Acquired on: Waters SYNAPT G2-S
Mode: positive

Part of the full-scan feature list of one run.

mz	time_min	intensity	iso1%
215.089	9.28	6.9e2	-
352.898	9.28	6.3e2	-
393.298	9.28	6.2e2	-
239.089	9.28	5.9e2	-
345.240	9.28	5.6e2	-
399.215	9.28	5.3e2	-
456.838	9.28	5.3e2	-
284.814	9.28	5.1e2	-
138.055	9.28	5.0e2	-
420.884	9.28	4.5e2	-
268.850	9.28	3.3e2	-
134.071	9.28	2.4e2	-
261.110	9.36	1.5e3	-
362.925	9.36	1.1e3	-
362.303	9.36	1.0e3	-
814.601	9.36	1.0e3	57
279.192	9.36	8.6e2	-
166.085	9.36	8.4e2	-
195.122	9.36	7.7e2	-
414.268	9.36	7.7e2	-
688.563	9.36	7.6e2	-
747.601	9.36	6.5e2	-
664.517	9.36	6.3e2	-
216.922	9.36	5.7e2	-
703.545	9.36	5.6e2	-
845.694	9.36	5.4e2	-
759.582	9.36	5.3e2	-
172.153	9.36	5.1e2	-
797.660	9.36	4.8e2	-
290.074	9.36	4.8e2	-
310.835	9.36	4.7e2	-
333.277	9.36	4.5e2	-
193.132	9.36	4.1e2	-
703.585	9.36	3.9e2	-
336.837	9.36	3.5e2	-
207.123	9.36	3.4e2	-
796.647	9.42	1.4e3	-
705.578	9.42	1.3e3	41
772.617	9.42	1.1e3	-
441.299	9.42	8.8e2	-
785.601	9.42	8.7e2	-
622.470	9.42	8.7e2	-
821.664	9.42	8.6e2	54
661.538	9.42	8.0e2	-
213.146	9.42	7.5e2	-
713.580	9.42	7.5e2	50
739.659	9.42	7.1e2	-
233.078	9.42	6.9e2	-
321.239	9.42	6.3e2	-
845.718	9.42	5.9e2	-
814.660	9.42	5.4e2	-
307.187	9.42	5.4e2	-
370.354	9.42	5.3e2	-
285.204	9.42	5.2e2	-
391.281	9.42	5.1e2	-
351.253	9.42	4.8e2	-
220.111	9.42	4.8e2	-
603.529	9.42	4.7e2	-
182.895	9.42	4.4e2	-
245.135	9.42	4.2e2	-
701.567	9.42	4.0e2	-
128.954	9.42	3.6e2	-
520.408	9.42	3.6e2	-
263.161	9.42	3.5e2	-
759.645	9.42	2.7e2	-
249.047	9.42	2.6e2	-
399.306	9.48	1.9e3	-
745.595	9.48	1.7e3	-
759.604	9.48	1.4e3	-
799.645	9.48	1.1e3	-
811.620	9.48	9.5e2	-
136.022	9.48	7.9e2	-
793.672	9.48	7.5e2	-
319.261	9.48	5.5e2	-
738.649	9.48	5.4e2	-
305.156	9.48	5.0e2	-
828.637	9.48	4.9e2	-
250.178	9.48	4.6e2	-
251.125	9.48	4.5e2	-
732.613	9.48	4.0e2	-
842.707	9.48	3.9e2	-
726.652	9.48	3.8e2	-
302.079	9.48	3.3e2	-
683.595	9.48	2.9e2	-
151.086	9.48	2.7e2	-
825.695	9.48	2.6e2	-
813.600	9.56	1.5e3	-
487.358	9.56	1.1e3	-
256.263	9.56	1.0e3	-
842.681	9.56	9.6e2	31
241.177	9.56	9.3e2	-
201.073	9.56	8.7e2	-
185.115	9.56	6.8e2	-
114.066	9.56	6.5e2	-
761.565	9.56	3.6e2	-
836.644	9.56	3.6e2	-
377.322	9.56	3.3e2	-
147.092	9.56	2.8e2	-
773.616	9.61	1.7e3	-
200.863	9.61	1.1e3	-
